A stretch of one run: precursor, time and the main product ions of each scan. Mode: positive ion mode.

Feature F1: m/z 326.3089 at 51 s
M/Z	Int. %
97.0997	12.7
109.0983	9.4
111.1176	9.7
118.0918	6.7
137.1309	6.7
139.1142	6.4
149.1329	8.4
153.1630	6.4
159.1326	6.7
163.1428	6.4
167.1463	8.0
170.1982	6.7
201.1778	7.0
215.2006	7.7
226.2228	6.7
229.2080	6.4
247.2381	6.7
267.2678	33.4
284.2614	6.7
285.2798	100.0
286.2812	9.7
303.2911	23.1

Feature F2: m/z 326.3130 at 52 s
M/Z	Int. %
95.0871	6.8
109.0996	10.3
111.1170	5.2
121.1096	6.0
123.1122	4.6
125.0911	6.8
125.1311	5.2
131.1145	6.0
149.1315	7.3
153.1187	5.7
155.1773	5.4
178.9795	7.1
201.1818	4.6
215.2065	5.2
267.2614	18.8
285.2242	5.2
285.2766	100.0
286.2820	16.0
287.2930	5.7
303.2849	25.3
304.2883	5.2
311.2538	5.2

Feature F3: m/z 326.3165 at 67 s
M/Z	Int. %
90.9533	4.6
95.0874	4.8
97.0999	7.0
103.0778	7.0
112.1200	4.2
131.1101	7.0
137.1316	3.7
138.1430	4.2
167.1887	7.1
173.1498	4.0
194.1873	4.0
229.2112	6.8
247.2258	4.0
249.8186	4.0
265.1751	3.8
267.2689	16.1
285.2783	100.0
286.0579	4.4
286.2802	16.5
303.2881	12.8
304.2912	6.8
313.2039	4.2

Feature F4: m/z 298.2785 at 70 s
M/Z	Int. %
95.0794	5.7
117.0927	6.6
121.0944	6.6
123.1133	6.3
125.0911	5.5
137.1296	7.5
139.1167	5.7
143.9988	6.3
151.1461	5.5
157.0305	5.7
164.1551	7.5
167.1412	6.3
179.0594	5.7
181.1538	5.7
201.1780	6.3
238.9535	6.3
239.2352	24.1
257.2471	100.0
258.2500	35.4
275.2545	24.1
276.2607	16.1
283.1096	8.6

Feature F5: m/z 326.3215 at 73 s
M/Z	Int. %
103.0726	5.4
109.1006	16.1
110.1018	5.6
111.1144	11.6
113.1326	10.4
117.0915	7.1
125.0933	6.5
137.1319	11.3
139.1049	5.6
152.1583	7.1
154.1290	6.2
168.1864	7.6
169.1934	7.3
171.1437	6.8
184.2253	6.8
215.8983	5.6
249.2583	10.2
267.2641	16.9
285.2782	100.0
286.2805	20.1
303.2859	14.7
304.2939	10.2

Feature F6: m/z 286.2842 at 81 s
M/Z	Int. %
89.0595	43.1
93.0701	41.2
97.1009	90.2
103.0749	68.6
109.1002	41.2
117.0911	41.2
121.1009	43.1
122.1050	41.2
123.1165	45.1
125.0976	60.8
127.1115	41.2
131.1077	45.1
135.1162	76.5
149.1296	66.6
160.1414	43.1
167.1435	68.6
173.1500	41.2
182.1613	41.2
215.1970	100.0
244.2324	47.1
266.2508	43.1
286.2811	72.5

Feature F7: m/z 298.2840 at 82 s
M/Z	Int. %
95.0853	7.0
98.0667	8.9
103.0747	7.4
109.1027	4.8
112.1178	8.1
123.1178	7.4
125.1312	7.4
131.1078	7.0
137.1342	7.4
149.1350	7.8
166.1660	7.8
187.1676	8.5
201.1840	8.9
238.2288	7.0
239.2355	17.0
251.8779	7.0
257.2484	100.0
258.2474	7.8
259.0850	7.4
275.2579	19.2
276.2618	5.5

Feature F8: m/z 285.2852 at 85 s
M/Z	Int. %
95.0833	51.0
103.0757	82.3
117.0911	98.0
121.0999	78.4
125.1321	47.0
131.1146	68.6
139.1102	80.4
143.1080	49.0
147.1269	47.0
149.1334	78.4
153.1280	92.2
159.1440	47.0
163.1462	74.5
167.1406	84.3
173.1472	51.0
177.1674	56.9
191.1819	62.8
201.1902	80.4
209.1938	98.0
219.1991	62.8
229.2167	56.9
265.2509	100.0

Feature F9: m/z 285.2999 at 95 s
M/Z	Int. %
103.0743	75.4
111.0791	60.6
116.8699	45.9
117.0922	60.6
121.0996	55.7
125.0940	70.5
139.1105	67.2
145.1225	100.0
149.1310	55.7
153.1274	44.3
163.1485	49.1
173.1559	77.0
177.1636	72.1
187.1706	47.5
191.1775	59.0
195.1757	60.6
205.1721	62.3
233.2160	55.7
241.2638	45.9
247.2377	57.3
261.2506	44.3
265.2553	44.3

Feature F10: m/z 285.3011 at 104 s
M/Z	Int. %
90.0624	46.8
93.0739	37.1
95.0833	56.4
97.0631	43.5
101.0601	54.8
103.0740	100.0
106.0734	35.5
109.0985	37.1
111.1179	45.1
113.0627	41.9
117.0903	72.6
121.1025	46.8
126.0982	67.7
131.1059	62.9
149.1295	83.9
191.1801	41.9
192.1774	35.5
205.1920	61.3
215.1992	41.9
219.2077	50.0
247.2437	48.4
265.2526	43.5

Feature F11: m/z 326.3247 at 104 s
M/Z	Int. %
103.0760	8.3
107.0832	5.0
124.1168	5.7
125.1333	4.8
127.1497	5.0
131.1003	4.8
137.1321	8.6
165.1551	5.2
181.1586	9.3
191.1680	5.2
209.1914	5.5
215.1856	5.2
219.2014	5.7
265.2538	17.9
266.2540	5.5
267.2675	18.8
282.9423	5.0
285.2782	100.0
286.2783	41.7
287.2845	7.9
303.2879	25.0
306.3140	6.0

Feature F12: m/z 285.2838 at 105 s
M/Z	Int. %
95.0872	53.3
97.0996	48.9
103.0753	53.3
109.0965	46.7
115.0737	44.4
117.0882	100.0
124.9911	60.0
125.0956	71.1
131.1053	44.4
135.1241	44.4
149.1317	77.8
163.1505	48.9
167.1438	46.7
173.1497	80.0
187.1666	86.7
205.1993	86.7
219.1944	80.0
224.8793	48.9
233.2106	46.7
265.2477	46.7
267.2770	53.3
268.2660	48.9

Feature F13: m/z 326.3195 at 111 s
M/Z	Int. %
97.1004	5.9
103.0740	6.4
137.1353	5.9
179.1792	4.9
187.1703	5.7
205.1908	5.2
215.2008	4.9
229.2125	4.9
232.9193	5.9
247.2414	6.9
249.2613	9.9
250.2567	8.7
267.2681	12.1
268.2712	9.4
280.0038	4.7
285.2784	100.0
286.2811	26.7
287.0607	4.9
301.0204	5.2
303.2868	10.9
304.2993	6.2
320.1665	5.7

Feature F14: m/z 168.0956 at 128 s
M/Z	Int. %
104.0093	6.4
112.0455	12.2
113.0058	7.4
114.9734	7.7
117.0910	22.8
118.0896	7.0
121.0527	8.0
125.9820	7.0
126.9681	7.0
131.1076	26.6
132.0632	7.4
132.1067	7.7
146.0278	5.8
147.0301	7.4
149.1171	100.0
150.1192	36.9
159.0825	6.7

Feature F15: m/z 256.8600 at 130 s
M/Z	Int. %
100.9643	60.6
103.0733	100.0
117.0910	51.5
147.0327	69.7
167.0154	60.6
173.1551	57.6
180.1840	69.7
226.0318	72.7
228.9345	72.7
229.0488	66.7
237.2254	66.7
238.1645	78.8
255.1258	63.6

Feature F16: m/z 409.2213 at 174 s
M/Z	Int. %
111.0147	9.3
113.0259	11.7
122.0041	5.6
129.0229	6.8
131.0370	18.9
149.0456	7.8
150.0493	7.8
157.0534	4.9
165.0479	4.9
175.0658	14.0
186.1138	5.8
193.0738	7.4
201.0761	6.0
219.0888	12.1
237.0989	6.6
247.0840	100.0
248.0852	6.2
249.0910	6.8
265.0956	39.5
266.0986	6.0
363.2045	11.3
364.2060	5.1

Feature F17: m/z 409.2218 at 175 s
M/Z	Int. %
111.0134	9.2
113.0276	7.2
127.0422	4.3
129.0211	8.6
131.0378	8.0
147.0313	7.8
149.0477	16.0
157.0537	4.7
158.0536	4.3
169.9288	4.5
185.1138	4.7
193.0740	7.6
201.0784	4.9
219.0918	9.6
237.1004	7.2
239.1011	4.3
247.0847	100.0
248.0860	13.5
250.0638	5.1
265.0948	50.4
312.0403	4.5
363.2059	10.4

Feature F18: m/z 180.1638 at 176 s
M/Z	Int. %
89.0557	4.1
95.0851	3.7
101.0946	17.8
107.0699	93.1
108.0740	11.8
119.0540	3.9
126.0446	11.0
128.0602	4.7
129.0217	5.2
134.9710	3.7
135.0500	4.1
143.0007	3.7
145.0162	5.6
145.1221	4.1
154.0739	21.5
157.0496	5.6
160.0870	4.9
163.0267	4.3
163.1330	100.0
164.1354	18.7
165.1383	4.3
176.9859	4.3

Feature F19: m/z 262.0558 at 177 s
M/Z	Int. %
100.9891	8.6
119.9462	7.1
127.9894	7.1
129.0239	10.0
135.9456	7.4
147.0035	8.6
160.9888	7.1
174.0008	7.1
181.0039	7.1
182.1048	100.0
201.0791	7.4
204.0075	11.2
210.0186	8.2
216.0559	8.2
217.0009	7.1
219.0872	11.5
222.0245	5.2
232.0392	5.2
235.0592	7.4
236.0632	17.5
237.0944	7.1
258.0871	9.3

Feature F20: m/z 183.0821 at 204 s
M/Z	Int. %
111.0426	18.0
121.0604	30.6
123.0450	22.5
129.0220	16.2
131.0486	23.4
133.0155	17.1
137.0934	18.0
141.0266	34.2
143.0390	18.9
143.0675	22.5
145.1042	19.8
152.0739	18.0
155.1007	20.7
157.0206	23.4
157.1342	26.1
159.9690	17.1
161.0900	26.1
165.0888	18.9
167.0027	19.8
174.0723	100.0
175.0096	18.0
175.0306	12.6

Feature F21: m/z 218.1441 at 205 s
M/Z	Int. %
101.0586	4.7
111.0442	13.0
129.0552	17.2
165.0914	4.7
183.0968	8.8
184.1068	4.9
197.0067	6.1
201.1112	100.0
202.1163	13.5
203.1267	7.6
206.1289	5.7

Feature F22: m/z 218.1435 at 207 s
M/Z	Int. %
101.0575	8.5
106.9948	6.1
109.1027	7.0
111.0417	12.9
112.0462	8.2
129.0528	25.1
130.0575	4.1
137.0980	6.4
148.9821	5.6
183.1004	6.4
201.1109	100.0
202.1166	25.4

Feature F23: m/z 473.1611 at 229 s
M/Z	Int. %
116.9993	6.5
160.9903	18.3
177.0854	6.2
179.0022	28.0
184.0499	6.2
195.0996	6.2
197.0108	22.4
215.0239	22.0
221.0880	7.1
272.0172	6.8
279.0536	72.7
279.1825	6.2
280.9492	6.5
287.0649	6.2
291.0762	5.9
297.0639	100.0
298.0674	23.6
299.0675	8.7
315.0742	10.2
320.0809	5.9
438.1266	6.2
454.9942	6.8

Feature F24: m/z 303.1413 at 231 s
M/Z	Int. %
105.0331	40.1
117.0355	7.6
147.0252	8.7
165.0353	7.6
181.0341	7.9
183.0156	8.3
183.0694	7.6
190.0946	8.3
206.0838	24.2
207.0811	8.7
207.1747	7.6
215.0906	100.0
216.0936	43.0
222.0983	10.5
227.1147	8.3
235.0822	31.1
236.0817	7.6
253.0899	45.1
254.0937	17.3
257.0239	18.1
283.1964	8.7
287.0613	9.0

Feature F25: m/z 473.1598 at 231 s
M/Z	Int. %
105.0337	4.5
108.9739	4.5
116.9997	8.6
160.9914	14.6
179.0006	29.1
195.0995	4.5
197.0117	29.5
198.0375	4.5
214.1432	4.5
215.0206	16.1
272.1122	5.0
273.0444	4.8
279.0536	42.0
280.0579	7.7
296.0533	5.0
297.0627	100.0
298.0197	5.0
298.0697	21.6
299.0571	5.0
334.0197	4.8
339.0711	5.0
427.1366	7.3

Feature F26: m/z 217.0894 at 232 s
M/Z	Int. %
105.0343	100.0
160.9914	44.5
165.0509	42.2
174.1358	55.5
194.9385	46.7
197.0063	44.5
201.0030	51.1
201.1069	55.5
202.1151	48.9
207.0841	55.5
215.0426	40.0
215.0868	44.5

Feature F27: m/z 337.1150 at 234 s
M/Z	Int. %
215.0171	47.8
241.9965	41.3
248.0138	65.2
253.9742	47.8
254.9351	45.6
268.2238	54.3
279.0649	32.6
281.1461	54.3
295.0217	41.3
296.0413	34.8
297.0638	100.0
298.0623	65.2
314.0508	89.1
315.0762	50.0
334.8999	41.3

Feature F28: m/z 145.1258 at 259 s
M/Z	Int. %
90.8812	18.5
97.9918	19.5
103.0757	100.0
105.0704	23.2
109.1003	56.5
115.0755	36.1
117.0911	66.7
118.0952	17.6
121.9657	14.8
127.1115	20.4

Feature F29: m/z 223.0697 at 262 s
M/Z	Int. %
118.9965	17.8
132.9214	24.3
133.0108	20.6
162.0071	18.7
167.0255	19.6
176.9770	26.2
180.9505	20.6
181.9816	20.6
182.9780	18.7
187.1022	18.7
190.1358	18.7
191.0008	31.8
192.9948	19.6
193.9888	18.7
197.0121	17.8
207.0309	100.0
208.0327	47.7
209.0089	26.2
215.9100	20.6

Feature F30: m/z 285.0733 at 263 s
M/Z	Int. %
99.1188	55.3
111.1158	71.1
127.1452	50.0
129.0940	81.6
139.1072	50.0
139.9644	65.8
151.1471	50.0
159.9695	52.6
163.1489	65.8
171.1463	63.2
173.1510	50.0
184.0661	65.8
187.1691	36.8
195.1689	60.6
205.1907	55.3
213.1872	57.9
216.0473	50.0
229.2124	44.7
242.1064	55.3
260.1162	81.6
265.2498	84.3
283.1564	100.0

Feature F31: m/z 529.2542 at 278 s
M/Z	Int. %
319.9389	56.5
417.1928	41.3
431.1800	47.8
439.1637	43.5
485.1909	45.7
486.1899	52.2
499.1503	41.3
527.2802	100.0

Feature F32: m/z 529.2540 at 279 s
M/Z	Int. %
129.0196	44.2
169.0178	97.7
271.8667	48.8
293.1766	48.8
315.7990	51.2
439.1642	100.0
441.1619	86.0
442.4825	44.2
527.2876	30.2

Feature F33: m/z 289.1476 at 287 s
M/Z	Int. %
106.0898	100.0
114.0586	87.1
167.0409	77.4
183.0990	67.7
201.1102	67.7
215.0228	71.0
254.2244	67.7
256.8368	67.7
269.2588	61.3
270.2871	61.3
273.1332	61.3
287.0235	64.5
287.2762	51.6

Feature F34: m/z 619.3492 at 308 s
M/Z	Int. %
101.0588	7.8
109.0944	7.4
111.0430	40.1
117.0528	7.4
129.0548	26.0
146.0963	8.2
183.1020	9.3
201.1115	100.0
202.1175	14.5
203.1158	8.6
273.1699	42.7
401.2181	85.9
402.2197	17.1
419.2338	11.9
473.2741	36.8
529.2640	30.5
530.2623	8.9
554.2498	8.2
571.1948	8.6
601.3185	64.3
602.3234	29.7
603.3252	9.7

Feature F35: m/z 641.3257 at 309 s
M/Z	Int. %
119.0850	40.9
120.0226	9.7
135.0812	9.3
143.0004	17.4
144.0251	10.4
153.0327	9.3
155.0017	10.0
185.0120	15.1
203.0237	14.7
221.0362	10.0
257.0305	10.0
275.0392	12.0
277.0806	9.7
367.1498	47.1
367.6526	33.6
434.1843	73.8
434.6900	100.0
435.1829	41.3
435.6832	13.1
436.6799	12.0
443.7211	10.0
639.2915	11.2

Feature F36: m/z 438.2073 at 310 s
M/Z	Int. %
105.0642	45.4
107.0831	45.4
111.0439	40.9
119.0877	100.0
120.0903	45.4
135.0811	81.8
161.0948	54.5
186.0403	56.8
196.1144	47.7
207.0974	52.3
228.0686	52.3
238.0781	59.1
240.0639	50.0
266.0235	43.2
273.0378	45.4
276.0982	63.6
301.1224	52.3
303.1035	47.7
304.0423	52.3
368.1398	59.1
391.1160	65.9
393.1120	47.7

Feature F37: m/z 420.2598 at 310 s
M/Z	Int. %
101.0587	3.3
111.0436	3.8
129.0544	2.2
201.1115	4.9
273.1677	1.8
401.2165	100.0
402.2194	21.5
403.2214	5.0
418.2426	1.2

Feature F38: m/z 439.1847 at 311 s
M/Z	Int. %
218.9911	3.2
295.0923	3.5
296.1896	3.8
300.9268	3.7
365.0489	2.8
369.1514	3.2
437.1927	100.0

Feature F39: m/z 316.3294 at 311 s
M/Z	Int. %
105.0343	34.4
106.0835	31.2
107.0893	31.2
149.0632	100.0
177.0855	32.8
209.1826	39.4
215.0868	31.2
230.9146	36.1
298.9126	37.7

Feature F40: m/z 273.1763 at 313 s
M/Z	Int. %
101.0628	21.8
111.0430	100.0
129.0536	62.4
130.0575	45.5
139.0040	19.8
169.0175	24.8
183.0999	31.7
185.1051	22.8
201.1094	96.0
202.1219	37.6
226.0823	21.8
237.0058	19.8

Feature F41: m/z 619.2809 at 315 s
M/Z	Int. %
105.0332	15.7
177.0906	58.6
183.1016	9.7
273.1710	11.7
290.0447	7.7
344.0907	16.1
345.0993	11.2
377.0676	15.8
377.1937	7.7
379.0683	7.4
395.0765	12.2
395.2007	9.6
414.1828	8.6
421.1722	11.6
421.6616	34.3
422.1662	100.0
422.6646	41.3
423.1676	44.3
423.6665	20.4
424.1658	26.0
424.6668	8.6
449.1267	24.0

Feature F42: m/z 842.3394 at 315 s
M/Z	Int. %
101.0582	24.8
105.0340	63.3
123.0451	41.9
177.0891	100.0
178.0956	25.6
183.0973	27.3
217.0270	23.9
226.0527	27.3
229.9833	35.0
261.0222	35.0
266.0222	37.6
267.0369	23.1
279.0295	29.1
307.0350	22.2
316.0015	31.6
377.1903	29.1
395.0832	25.6
447.1315	29.1
448.1141	28.2
449.1217	97.4
450.1259	26.5
570.1497	24.8

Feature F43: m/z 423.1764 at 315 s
M/Z	Int. %
105.0316	35.8
177.0912	100.0
178.0949	26.9
183.1044	19.5
217.0297	19.1
218.9962	11.3
230.0639	12.5
242.0221	13.6
261.0143	11.7
267.0289	12.1
273.0412	11.7
273.1657	28.8
277.0344	13.6
279.0328	17.1
290.0371	14.8
344.0912	65.4
361.1475	33.1
395.0980	12.8
420.1138	12.1
420.1966	23.4
421.1576	14.8
421.1923	17.5

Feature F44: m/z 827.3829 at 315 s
M/Z	Int. %
105.0313	10.6
123.0415	3.4
133.0614	3.9
177.0903	20.4
201.1117	6.1
269.0678	5.3
377.1989	11.2
395.2063	14.4
396.2219	5.0
412.2363	5.1
414.2460	3.6
415.2184	12.6
417.1879	35.6
418.1982	4.4
424.1806	6.6
433.1614	100.0
434.1638	18.1
435.1548	11.7
437.1901	4.5
444.1317	3.6
509.2321	6.2
633.2589	5.1

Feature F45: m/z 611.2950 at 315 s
M/Z	Int. %
105.0325	7.1
123.0437	3.2
177.0909	12.0
217.0783	3.1
226.0845	2.4
257.0704	2.4
273.1678	4.7
275.0797	13.3
276.0818	3.3
345.1038	2.8
361.0961	3.6
363.1093	3.6
379.1031	7.0
403.1389	5.9
406.1965	2.5
414.1800	100.0
414.6818	55.1
415.1817	12.2
415.6842	6.1
416.1796	4.7
433.1599	2.6
439.1670	3.5

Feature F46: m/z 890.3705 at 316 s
M/Z	Int. %
105.0358	7.7
185.0061	7.3
203.0208	7.7
219.0208	7.7
221.0616	7.3
227.0581	7.3
239.0611	7.3
245.0761	9.2
258.0747	8.5
308.0530	8.5
345.1107	12.3
361.0961	25.4
362.0957	9.6
379.1057	28.5
387.4568	8.1
417.1890	13.1
492.1305	8.1
496.1478	100.0
497.1476	25.0
499.1193	8.1
502.1621	8.5
760.8839	11.2

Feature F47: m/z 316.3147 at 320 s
M/Z	Int. %
105.0323	29.7
106.0866	37.5
131.9719	29.7
149.0595	100.0
176.9373	34.4
177.0934	29.7
238.8612	37.5
264.9644	37.5
284.8584	29.7
286.8551	31.2

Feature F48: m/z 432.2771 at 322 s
M/Z	Int. %
89.0821	7.7
101.0583	8.1
105.0317	8.1
107.9636	8.4
111.0453	9.9
114.9202	7.0
119.0850	17.9
196.0952	7.0
205.0883	8.8
215.1266	12.5
217.0978	8.1
270.1875	8.4
281.1428	7.0
323.8698	9.5
331.2136	8.4
361.2720	8.1
397.2253	8.1
413.8817	8.8
415.2316	100.0
416.2342	24.2
417.2347	9.5
430.1733	7.0

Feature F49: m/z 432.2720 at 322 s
M/Z	Int. %
105.0359	4.3
111.0431	13.0
118.0725	3.8
147.0651	3.8
177.0847	4.2
178.1057	5.1
183.0966	4.0
199.9730	4.5
215.1268	10.7
216.1235	5.8
219.1219	4.0
221.0805	4.2
255.8503	3.8
287.1821	4.0
313.1498	3.8
365.9655	4.0
397.2331	6.5
407.0385	4.0
415.1003	4.2
415.2310	100.0
415.3028	3.8
416.2340	22.6

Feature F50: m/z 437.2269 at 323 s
M/Z	Int. %
93.0567	66.6
105.0317	66.6
119.9942	70.0
217.0826	56.7
268.1098	73.3
273.1038	76.6
274.0344	70.0
318.1385	70.0
361.0830	70.0
367.2025	70.0
373.9921	73.3
391.9938	90.0
409.0744	80.0
434.1868	43.3
435.1772	100.0

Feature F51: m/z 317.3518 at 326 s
M/Z	Int. %
106.0857	74.2
109.1110	71.0
116.9065	64.5
136.1150	71.0
141.1689	71.0
149.0605	100.0
151.0958	74.2
210.0664	71.0
245.9058	61.3
250.9414	71.0
262.0694	61.3
273.0280	61.3
291.9656	64.5
315.1347	61.3

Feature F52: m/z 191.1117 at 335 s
M/Z	Int. %
91.0557	19.8
96.9965	29.7
105.0683	19.8
115.0551	19.8
116.0611	22.8
131.0499	24.8
131.0849	19.8
135.0793	100.0
137.0351	24.8
137.0607	22.8
144.0607	24.8
147.0790	26.7
156.0553	27.7
161.0891	21.8
165.0839	18.8
166.0428	25.8
166.9825	18.8
175.0568	25.8
187.0728	29.7

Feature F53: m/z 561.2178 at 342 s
M/Z	Int. %
111.0469	50.0
123.0427	64.0
159.0323	44.0
167.0075	40.0
177.0873	38.0
178.9982	42.0
203.0273	52.0
215.0141	42.0
254.9572	42.0
257.0614	36.0
291.9011	46.0
311.3591	44.0
345.2279	40.0
378.9334	38.0
379.1019	48.0
401.2218	100.0
407.1143	38.0
417.2135	38.0
445.2424	56.0
445.3220	38.0
451.1855	42.0
539.5206	40.0

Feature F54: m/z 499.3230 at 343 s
M/Z	Int. %
141.0911	37.5
177.0920	32.2
182.1132	37.5
183.0508	46.4
196.0924	39.3
211.1127	39.3
218.0900	28.6
226.1752	33.9
234.1133	33.9
252.1342	62.5
266.1083	100.0
310.1335	59.0
340.2184	35.7
363.1742	66.1
364.1914	35.7
398.2975	44.7
425.5100	33.9
453.0079	33.9
461.2543	33.9
472.1679	46.4
480.6821	33.9
483.0518	33.9

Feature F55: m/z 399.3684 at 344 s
M/Z	Int. %
116.0655	7.9
117.0744	6.9
130.0740	6.0
133.0545	6.3
135.0790	11.7
141.0274	6.0
143.0818	7.6
163.0744	6.6
173.0949	12.3
191.1086	28.1
192.1102	10.1
209.1161	13.2
229.9100	6.3
296.2944	100.0
297.2975	20.8
323.1511	6.6
335.0419	7.9
337.7768	6.9
353.1582	7.6
359.2494	6.9
367.2102	6.9
397.3656	7.6

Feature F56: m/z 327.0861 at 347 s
M/Z	Int. %
107.0873	22.3
109.1006	23.4
152.0605	100.0
153.0664	61.7
168.0559	39.4
175.0163	22.3
201.1891	25.5
214.0763	21.3
215.0195	33.0
227.0848	21.3
228.0884	25.5
229.2200	21.3
240.9243	20.2
251.0487	29.8
267.2650	67.0
281.9164	21.3
285.2770	77.7
285.3484	25.5
286.2842	42.6
287.2794	23.4
291.0761	21.3
304.9305	24.5

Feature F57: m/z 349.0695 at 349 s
M/Z	Int. %
105.0326	76.9
174.0273	88.4
217.0891	100.0
269.0058	84.6
287.0457	50.0
345.7376	84.6
347.1697	73.1

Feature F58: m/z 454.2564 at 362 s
M/Z	Int. %
99.0516	6.7
105.0338	20.7
115.0762	11.6
116.0783	7.3
131.9720	5.6
160.1350	5.1
177.0908	100.0
178.0959	16.1
281.2062	6.5
283.0362	5.4
285.2701	4.6
315.1785	13.2
318.0960	5.6
321.1024	4.8
322.1190	5.6
327.1137	5.1
331.1629	5.1
339.0203	6.2
377.1969	12.6
378.2104	4.0
416.4014	5.4
433.2384	5.1

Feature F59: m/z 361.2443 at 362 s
M/Z	Int. %
81.0152	10.3
105.0340	22.0
144.9978	9.8
163.0764	28.0
164.0815	12.2
171.1074	10.7
176.9877	8.9
178.0933	17.3
181.0630	9.8
211.2035	10.7
246.0120	9.8
299.3738	10.7
305.0584	11.2
318.0924	11.2
321.1076	100.0
322.1103	30.4
327.1134	11.7
328.1092	8.9
339.0971	11.2
341.0880	12.2
359.1768	7.9

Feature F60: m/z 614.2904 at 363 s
M/Z	Int. %
105.0338	17.2
106.0384	2.9
121.1009	1.8
123.0437	3.9
177.0907	45.4
178.0939	12.2
257.1588	2.2
260.2992	1.8
273.1682	3.2
299.1268	18.8
300.1290	6.5
300.1827	1.9
315.1681	6.1
316.1515	7.4
317.1520	1.7
321.1097	100.0
322.1202	3.0
339.1197	2.9
378.2031	1.7
401.2239	2.6
455.0157	1.7
471.3128	1.9

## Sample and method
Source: Homo sapiens
MS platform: maXis
Preparation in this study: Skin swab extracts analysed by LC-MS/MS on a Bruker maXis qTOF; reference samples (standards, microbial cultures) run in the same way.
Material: skin swab
Data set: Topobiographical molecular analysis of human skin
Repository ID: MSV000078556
